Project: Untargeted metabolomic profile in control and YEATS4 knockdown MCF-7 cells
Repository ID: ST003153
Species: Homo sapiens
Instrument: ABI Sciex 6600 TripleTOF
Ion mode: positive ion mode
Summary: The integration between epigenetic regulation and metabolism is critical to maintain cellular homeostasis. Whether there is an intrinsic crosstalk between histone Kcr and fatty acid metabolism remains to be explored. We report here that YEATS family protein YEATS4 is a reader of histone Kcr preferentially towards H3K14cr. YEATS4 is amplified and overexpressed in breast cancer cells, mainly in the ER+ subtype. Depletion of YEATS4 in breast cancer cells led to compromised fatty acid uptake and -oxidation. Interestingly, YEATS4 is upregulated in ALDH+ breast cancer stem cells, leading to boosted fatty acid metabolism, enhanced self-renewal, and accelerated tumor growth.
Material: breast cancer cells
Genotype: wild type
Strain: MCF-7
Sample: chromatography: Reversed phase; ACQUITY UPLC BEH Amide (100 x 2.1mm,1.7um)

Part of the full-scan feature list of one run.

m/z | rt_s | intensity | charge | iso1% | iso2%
187.114 | 356 | 1.9e3 | - | - | -
168.082 | 356 | 1.4e3 | - | - | -
192.081 | 357 | 3.3e3 | - | - | -
246.191 | 357 | 3.2e3 | - | - | -
126.106 | 357 | 2.2e3 | - | - | -
128.074 | 357 | 1.7e3 | - | - | -
261.063 | 357 | 1.4e3 | - | - | -
160.102 | 357 | 1.4e3 | - | - | -
371.126 | 357 | 1.3e3 | - | - | -
220.089 | 357 | 2.9e3 | - | - | -
446.289 | 357 | 2.1e3 | - | - | -
327.178 | 357 | 2.1e3 | - | - | -
336.099 | 357 | 1.9e3 | - | - | -
287.145 | 357 | 1.8e3 | - | - | -
363.147 | 357 | 1.5e3 | - | - | -
123.059 | 358 | 6.5e3 | - | - | -
389.228 | 358 | 5.8e3 | - | - | -
132.080 | 358 | 5.0e3 | - | - | -
212.107 | 358 | 4.0e3 | - | - | -
374.124 | 358 | 3.2e3 | - | - | -
190.125 | 358 | 3.1e3 | - | - | -
229.127 | 358 | 2.9e3 | - | - | -
109.079 | 358 | 2.8e3 | - | - | -
173.097 | 358 | 2.8e3 | - | - | -
116.074 | 358 | 2.7e3 | - | - | -
333.097 | 358 | 1.9e3 | - | - | -
388.269 | 358 | 1.9e3 | - | - | -
317.157 | 358 | 1.9e3 | - | - | -
1156.507 | 358 | 1.8e3 | - | - | -
228.083 | 358 | 1.4e3 | - | - | -
684.368 | 358 | 1.3e3 | - | - | -
257.099 | 359 | 1.1e4 | - | - | -
289.059 | 359 | 3.0e3 | - | - | -
882.944 | 359 | 1.7e3 | 2 | 97 | -
295.106 | 359 | 1.4e3 | - | - | -
547.321 | 359 | 1.1e4 | 1 | 32 | 7
255.107 | 359 | 3.8e3 | - | - | -
176.133 | 359 | 1.8e3 | - | - | -
439.158 | 359 | 1.6e3 | - | - | -
277.106 | 359 | 1.5e3 | - | - | -
345.201 | 359 | 1.4e3 | - | - | -
467.157 | 360 | 5.8e3 | 1 | 40 | -
136.065 | 360 | 4.6e3 | - | - | -
536.164 | 360 | 3.1e3 | - | - | -
704.223 | 360 | 1.9e3 | - | - | -
250.997 | 360 | 1.8e3 | - | - | -
365.120 | 360 | 1.3e3 | - | - | -
83.062 | 361 | 1.1e4 | - | - | -
93.047 | 361 | 7.1e3 | - | - | -
483.129 | 361 | 7.0e3 | 1 | 19 | -
95.063 | 361 | 5.1e3 | - | - | -
82.054 | 361 | 2.8e3 | - | - | -
138.106 | 361 | 1.8e3 | - | - | -
388.144 | 361 | 1.7e3 | - | - | -
200.047 | 361 | 1.6e3 | - | - | -
422.123 | 361 | 1.5e3 | - | - | -
368.107 | 361 | 1.5e3 | - | - | -
308.103 | 361 | 1.3e3 | - | - | -
194.039 | 361 | 1.3e3 | - | - | -
233.121 | 361 | 1.3e3 | - | - | -
467.154 | 361 | 1.1e4 | 1 | 22 | -
816.473 | 361 | 4.3e3 | 3 | 104 | -
816.307 | 361 | 3.6e3 | 3 | 137 | -
81.047 | 361 | 3.2e3 | - | - | -
979.572 | 361 | 2.7e3 | - | - | -
979.772 | 361 | 2.7e3 | - | - | -
217.115 | 361 | 2.0e3 | - | - | -
252.153 | 361 | 2.0e3 | - | - | -
979.973 | 361 | 1.8e3 | - | - | -
820.139 | 361 | 1.7e3 | 3 | 76 | -
245.122 | 361 | 1.7e3 | - | - | -
984.162 | 361 | 1.7e3 | - | - | -
816.141 | 361 | 1.6e3 | - | - | -
983.966 | 361 | 1.5e3 | - | - | -
980.173 | 361 | 1.4e3 | - | - | -
699.835 | 361 | 1.4e3 | - | - | -
984.368 | 361 | 1.4e3 | - | - | -
380.164 | 362 | 6.6e3 | - | - | -
100.078 | 362 | 3.9e3 | - | - | -
616.221 | 362 | 3.7e3 | - | - | -
347.114 | 362 | 2.9e3 | - | - | -
820.313 | 362 | 1.9e3 | - | - | -
979.370 | 362 | 1.8e3 | - | - | -
101.062 | 363 | 1.2e4 | - | - | -
98.978 | 363 | 8.4e3 | - | - | -
714.276 | 363 | 3.5e3 | - | - | -
867.318 | 363 | 2.6e3 | - | - | -
338.059 | 363 | 1.5e3 | - | - | -
940.395 | 364 | 1.0e4 | - | - | -
189.094 | 364 | 9.0e3 | - | - | -
749.804 | 364 | 4.3e3 | 1 | 28 | -
404.143 | 364 | 4.1e3 | - | - | -
606.248 | 364 | 2.3e3 | - | - | -
618.740 | 364 | 2.0e3 | - | - | -
722.258 | 364 | 1.7e3 | - | - | -
98.074 | 364 | 1.6e3 | - | - | -
654.775 | 364 | 1.2e4 | - | - | -
356.092 | 364 | 9.7e3 | - | - | -
619.214 | 364 | 8.4e3 | 1 | 30 | -
125.005 | 364 | 8.2e3 | - | - | -
673.761 | 364 | 6.1e3 | 2 | 56 | -
919.881 | 364 | 5.8e3 | - | - | -
442.144 | 364 | 5.3e3 | - | - | -
898.311 | 364 | 5.3e3 | - | - | -
199.041 | 364 | 4.7e3 | - | - | -
923.388 | 364 | 4.3e3 | - | - | -
803.313 | 364 | 3.8e3 | - | - | -
801.321 | 364 | 3.0e3 | - | - | -
875.349 | 364 | 2.8e3 | - | - | -
978.369 | 364 | 2.6e3 | - | - | -
340.114 | 364 | 2.6e3 | - | - | -
964.392 | 364 | 2.0e3 | - | - | -
950.400 | 364 | 1.6e3 | - | - | -
610.751 | 364 | 1.6e3 | - | - | -
361.226 | 365 | 1.3e4 | 1 | 18 | -
322.119 | 365 | 1.2e4 | - | - | -
662.768 | 365 | 1.2e4 | 2 | 60 | -
1029.464 | 365 | 1.1e4 | 1 | 33 | -
405.651 | 365 | 1.0e4 | - | - | -
802.322 | 365 | 9.2e3 | - | - | -
1067.422 | 365 | 8.9e3 | - | - | -
791.327 | 365 | 8.5e3 | - | - | -
537.717 | 365 | 8.3e3 | - | - | -
240.107 | 365 | 5.6e3 | - | - | -
746.798 | 365 | 5.5e3 | - | - | -
1059.440 | 365 | 4.4e3 | - | - | -
397.666 | 365 | 3.3e3 | - | - | -
798.331 | 365 | 3.1e3 | - | - | -
526.723 | 365 | 2.8e3 | - | - | -
601.201 | 365 | 2.0e3 | - | - | -
193.072 | 365 | 1.6e3 | - | - | -
667.278 | 365 | 1.6e3 | - | - | -
302.084 | 365 | 1.6e3 | - | - | -
415.135 | 365 | 1.6e3 | - | - | -
377.224 | 365 | 1.6e3 | - | - | -
283.120 | 365 | 1.2e4 | - | - | -
956.374 | 365 | 7.9e3 | 1 | 29 | -
414.100 | 365 | 6.5e3 | - | - | -
534.712 | 365 | 6.3e3 | - | - | -
261.615 | 365 | 4.8e3 | - | - | -
518.247 | 365 | 4.4e3 | - | - | -
802.824 | 365 | 4.3e3 | - | - | -
780.331 | 365 | 3.8e3 | - | - | -
535.567 | 365 | 2.9e3 | - | - | -
513.654 | 365 | 2.8e3 | - | - | -
779.350 | 365 | 2.6e3 | - | - | -
103.797 | 365 | 2.4e3 | - | - | -
306.099 | 365 | 2.1e3 | - | - | -
563.221 | 365 | 2.0e3 | - | - | -
855.346 | 365 | 1.6e3 | - | - | -
441.194 | 365 | 1.6e3 | - | - | -
715.281 | 365 | 1.6e3 | - | - | -
545.203 | 366 | 7.5e3 | 1 | 45 | -
641.199 | 366 | 7.3e3 | 1 | 39 | 16
262.618 | 366 | 3.5e3 | - | - | -
657.172 | 366 | 2.9e3 | - | - | -
699.262 | 366 | 2.4e3 | - | - | -
306.103 | 366 | 2.0e3 | - | - | -
670.270 | 366 | 1.6e3 | - | - | -
818.294 | 366 | 1.6e3 | - | - | -
404.148 | 367 | 1.1e4 | 1 | 22 | -
336.102 | 367 | 8.9e3 | - | - | -
144.052 | 367 | 5.7e3 | - | - | -
471.172 | 367 | 5.6e3 | - | - | -
285.122 | 367 | 5.1e3 | - | - | -
721.250 | 367 | 4.5e3 | - | - | -
237.000 | 367 | 4.2e3 | - | - | -
610.206 | 367 | 2.9e3 | 1 | 55 | -
707.287 | 367 | 2.4e3 | - | - | -
561.180 | 367 | 2.3e3 | - | - | -
237.205 | 367 | 2.0e3 | - | - | -
613.208 | 367 | 2.0e3 | - | - | -
628.365 | 367 | 1.6e3 | - | - | -
70.067 | 367 | 1.1e4 | - | - | -
455.202 | 367 | 9.0e3 | - | - | -
384.079 | 367 | 7.6e3 | - | - | -
320.102 | 367 | 6.8e3 | - | - | -
383.083 | 367 | 5.3e3 | - | - | -
101.073 | 367 | 4.9e3 | - | - | -
386.136 | 367 | 4.1e3 | - | - | -
114.058 | 367 | 3.9e3 | - | - | -
329.018 | 367 | 2.8e3 | - | - | -
179.055 | 367 | 2.0e3 | - | - | -
421.151 | 367 | 2.0e3 | - | - | -
851.345 | 367 | 2.0e3 | - | - | -
270.157 | 367 | 1.6e3 | - | - | -
337.100 | 367 | 1.6e3 | - | - | -
465.142 | 367 | 1.5e3 | - | - | -
384.083 | 368 | 8.6e3 | - | - | -
400.053 | 368 | 2.9e3 | - | - | -
191.050 | 368 | 2.7e3 | - | - | -
367.213 | 368 | 1.8e3 | - | - | -
434.146 | 368 | 1.7e3 | - | - | -
327.024 | 368 | 1.5e3 | - | - | -
745.454 | 368 | 1.5e3 | - | - | -
841.444 | 369 | 8.8e3 | 1 | 60 | -
214.067 | 369 | 8.3e3 | - | - | -
169.064 | 369 | 7.5e3 | - | - | -
149.028 | 369 | 7.4e3 | - | - | -
178.065 | 369 | 7.4e3 | - | - | -
116.074 | 369 | 6.3e3 | - | - | -
115.090 | 369 | 6.2e3 | - | - | -
658.402 | 369 | 3.7e3 | 1 | 34 | -
248.077 | 369 | 3.2e3 | - | - | -
132.081 | 369 | 3.1e3 | - | - | -
151.052 | 369 | 2.9e3 | - | - | -
140.006 | 369 | 2.4e3 | - | - | -
724.271 | 369 | 2.4e3 | - | - | -
128.074 | 369 | 2.0e3 | - | - | -
148.084 | 369 | 6.9e3 | - | - | -
517.150 | 369 | 6.4e3 | - | - | -
367.080 | 369 | 3.5e3 | 1 | 34 | 60
303.086 | 369 | 1.7e3 | - | - | -
1107.671 | 369 | 1.5e3 | - | - | -
304.172 | 370 | 1.2e4 | 1 | 15 | -
467.155 | 370 | 4.9e3 | - | - | -
429.263 | 370 | 4.3e3 | - | - | -
129.070 | 370 | 3.1e3 | - | - | -
398.219 | 370 | 2.5e3 | - | - | -
1108.665 | 370 | 1.7e3 | - | - | -
125.094 | 370 | 1.7e3 | - | - | -
407.221 | 370 | 1.3e3 | - | - | -
320.049 | 370 | 7.8e3 | - | - | -
211.151 | 370 | 4.0e3 | - | - | -
495.167 | 370 | 3.2e3 | - | - | -
242.070 | 370 | 3.0e3 | - | - | -
313.128 | 370 | 2.3e3 | - | - | -
666.124 | 370 | 2.1e3 | - | - | -
166.058 | 370 | 1.9e3 | - | - | -
276.010 | 370 | 1.6e3 | - | - | -
352.127 | 370 | 1.5e3 | - | - | -
614.366 | 370 | 1.3e3 | - | - | -
883.248 | 371 | 9.4e3 | - | - | -
684.150 | 371 | 8.5e3 | - | - | -
668.185 | 371 | 8.5e3 | - | - | -
475.101 | 371 | 8.2e3 | 1 | 15 | -
173.026 | 371 | 6.9e3 | - | - | -
646.202 | 371 | 6.5e3 | - | - | -
176.999 | 371 | 6.1e3 | - | - | -
88.041 | 371 | 5.9e3 | - | - | -
229.128 | 371 | 5.7e3 | - | - | -
429.073 | 371 | 5.3e3 | - | - | -
469.085 | 371 | 4.9e3 | - | - | -
861.266 | 371 | 4.7e3 | - | - | -
644.140 | 371 | 4.6e3 | - | - | -
676.166 | 371 | 4.4e3 | - | - | -
62.061 | 371 | 4.2e3 | - | - | -
899.217 | 371 | 4.2e3 | - | - | -
461.104 | 371 | 2.6e3 | - | - | -
314.043 | 371 | 1.9e3 | - | - | -
319.053 | 371 | 1.7e3 | - | - | -
391.173 | 371 | 1.6e3 | - | - | -
943.183 | 372 | 9.4e3 | 1 | 29 | -
690.166 | 372 | 8.1e3 | 1 | 21 | -
921.201 | 372 | 7.7e3 | - | - | -
712.150 | 372 | 6.8e3 | - | - | -
706.133 | 372 | 6.1e3 | 1 | 23 | -
905.228 | 372 | 6.0e3 | - | - | -
233.085 | 372 | 5.3e3 | - | - | -
255.068 | 372 | 5.1e3 | - | - | -
728.121 | 372 | 3.4e3 | - | - | -
1136.268 | 372 | 3.3e3 | 1 | 29 | -
702.380 | 372 | 2.8e3 | 2 | 57 | -
413.772 | 372 | 2.3e3 | 2 | 47 | -
959.155 | 372 | 2.1e3 | - | - | -
965.166 | 372 | 1.1e4 | 1 | 28 | 16
949.192 | 372 | 7.1e3 | 1 | 28 | 20
401.080 | 372 | 5.3e3 | - | - | -
734.132 | 372 | 3.9e3 | 1 | 40 | -
971.183 | 372 | 3.8e3 | 1 | 31 | -
981.140 | 372 | 3.5e3 | 1 | 28 | -
497.083 | 372 | 2.9e3 | - | - | -
82.054 | 372 | 2.9e3 | - | - | -
1180.226 | 372 | 2.8e3 | - | - | -
203.057 | 372 | 2.7e3 | - | - | -
928.209 | 372 | 2.6e3 | - | - | -
709.140 | 372 | 2.5e3 | - | - | -
826.538 | 372 | 2.5e3 | 1 | 42 | -
413.768 | 372 | 2.2e3 | 2 | 50 | -
112.090 | 372 | 2.1e3 | - | - | -
1196.198 | 372 | 1.8e3 | - | - | -
404.130 | 372 | 1.7e3 | - | - | -
1142.701 | 372 | 1.6e3 | - | - | -
701.884 | 372 | 1.6e3 | - | - | -
720.133 | 372 | 1.5e3 | - | - | -
1186.239 | 372 | 1.4e3 | 1 | 61 | -
750.107 | 372 | 1.3e3 | - | - | -
83.062 | 373 | 1.2e4 | - | - | -
93.047 | 373 | 7.5e3 | - | - | -
361.224 | 373 | 5.0e3 | - | - | -
95.063 | 373 | 5.0e3 | - | - | -
251.133 | 373 | 4.5e3 | - | - | -
129.663 | 373 | 2.2e3 | - | - | -
327.143 | 373 | 1.3e3 | - | - | -
138.070 | 373 | 1.3e3 | - | - | -
480.133 | 374 | 3.2e3 | - | - | -
384.202 | 374 | 3.0e3 | - | - | -
808.180 | 374 | 2.9e3 | - | - | -
171.102 | 374 | 2.3e3 | - | - | -
256.101 | 374 | 2.2e3 | - | - | -
147.618 | 374 | 2.1e3 | - | - | -
83.795 | 374 | 1.3e3 | - | - | -
285.080 | 374 | 3.9e3 | - | - | -
355.056 | 374 | 2.9e3 | - | - | -
192.031 | 374 | 2.8e3 | - | - | -
387.110 | 374 | 1.7e3 | - | - | -
436.166 | 374 | 1.4e3 | - | - | -
502.118 | 374 | 1.3e3 | - | - | -
186.013 | 375 | 5.7e3 | - | - | -
312.128 | 375 | 3.3e3 | - | - | -
161.097 | 375 | 2.8e3 | - | - | -
361.701 | 375 | 1.3e3 | - | - | -
246.191 | 376 | 1.1e4 | 1 | 18 | -
418.258 | 376 | 8.4e3 | 1 | 19 | -
317.195 | 376 | 6.3e3 | 1 | 17 | -
429.175 | 376 | 5.0e3 | - | - | -
656.823 | 376 | 2.7e3 | 2 | 69 | -
445.150 | 376 | 2.5e3 | - | - | -
407.194 | 376 | 1.4e3 | - | - | -
201.023 | 376 | 1.3e3 | - | - | -
645.829 | 377 | 5.7e3 | 2 | 65 | -
493.112 | 377 | 4.3e3 | - | - | -
366.124 | 377 | 2.7e3 | - | - | -
382.137 | 377 | 1.5e3 | - | - | -
262.137 | 377 | 7.6e3 | - | - | -
830.450 | 377 | 2.6e3 | - | - | -
603.273 | 377 | 2.3e3 | - | - | -
255.107 | 377 | 2.3e3 | - | - | -
831.453 | 377 | 2.2e3 | - | - | -
351.126 | 377 | 1.8e3 | - | - | -
852.436 | 377 | 1.7e3 | - | - | -
477.134 | 377 | 1.5e3 | - | - | -
245.067 | 378 | 8.7e3 | - | - | -
637.182 | 378 | 8.0e3 | - | - | -
688.141 | 378 | 4.1e3 | - | - | -
276.129 | 378 | 3.6e3 | - | - | -
638.176 | 378 | 3.3e3 | - | - | -
610.207 | 378 | 2.8e3 | 1 | 51 | -
215.056 | 378 | 2.2e3 | - | - | -
133.064 | 378 | 2.0e3 | - | - | -
664.142 | 378 | 1.9e3 | - | - | -
361.073 | 378 | 1.9e3 | - | - | -
691.101 | 378 | 1.4e3 | - | - | -
290.091 | 379 | 1.4e4 | - | - | -
88.041 | 379 | 1.1e4 | - | - | -
177.038 | 379 | 9.1e3 | - | - | -
307.163 | 379 | 8.7e3 | - | - | -
659.165 | 379 | 7.1e3 | 1 | 47 | -
289.060 | 379 | 6.7e3 | - | - | -
675.133 | 379 | 5.6e3 | 1 | 29 | 26
345.099 | 379 | 3.6e3 | - | - | -
272.080 | 379 | 2.9e3 | - | - | -
322.082 | 379 | 2.7e3 | - | - | -
356.089 | 379 | 2.6e3 | - | - | -
340.093 | 379 | 2.6e3 | - | - | -
299.183 | 379 | 2.5e3 | - | - | -
132.069 | 379 | 2.4e3 | - | - | -
164.023 | 379 | 1.9e3 | - | - | -
323.111 | 379 | 1.8e3 | - | - | -
467.242 | 379 | 1.8e3 | - | - | -
519.105 | 379 | 1.7e3 | - | - | -
1004.213 | 379 | 1.6e3 | 1 | 92 | -
685.234 | 379 | 1.4e3 | 1 | 60 | -
822.441 | 379 | 1.4e3 | - | - | -
178.514 | 379 | 1.4e3 | - | - | -
293.076 | 379 | 1.4e3 | - | - | -
537.188 | 379 | 1.4e3 | - | - | -
719.102 | 379 | 1.4e3 | - | - | -
745.439 | 379 | 1.2e4 | 1 | 39 | 18
332.082 | 379 | 9.1e3 | - | - | -
406.228 | 379 | 5.3e3 | - | - | -
144.015 | 379 | 4.6e3 | - | - | -
613.184 | 379 | 4.3e3 | - | - | -
364.142 | 379 | 4.1e3 | - | - | -
460.254 | 379 | 3.9e3 | - | - | -
490.194 | 379 | 3.8e3 | 1 | 32 | -
697.115 | 379 | 3.3e3 | 1 | 41 | -
681.149 | 379 | 2.7e3 | 1 | 42 | 42
172.000 | 379 | 2.1e3 | - | - | -
679.378 | 379 | 1.8e3 | 1 | 47 | -
982.234 | 379 | 1.7e3 | 1 | 69 | 69
715.363 | 379 | 1.5e3 | - | - | -
173.098 | 379 | 1.4e3 | - | - | -
501.077 | 379 | 1.4e3 | - | - | -
348.059 | 380 | 7.2e3 | - | - | -
479.094 | 380 | 5.2e3 | 1 | 27 | -
263.097 | 380 | 2.9e3 | - | - | -
534.166 | 380 | 2.7e3 | 1 | 29 | -
341.194 | 380 | 1.7e3 | - | - | -
1020.185 | 380 | 1.5e3 | 1 | 56 | -
635.167 | 380 | 1.4e3 | - | - | -
583.308 | 380 | 1.4e3 | - | - | -
673.371 | 380 | 1.4e3 | - | - | -
758.252 | 380 | 1.4e3 | 1 | 62 | 50
325.125 | 380 | 1.0e4 | - | - | -
163.066 | 380 | 6.1e3 | - | - | -
352.068 | 380 | 4.8e3 | - | - | -
247.101 | 380 | 4.3e3 | - | - | -
218.131 | 380 | 4.2e3 | - | - | -
208.177 | 380 | 3.7e3 | - | - | -
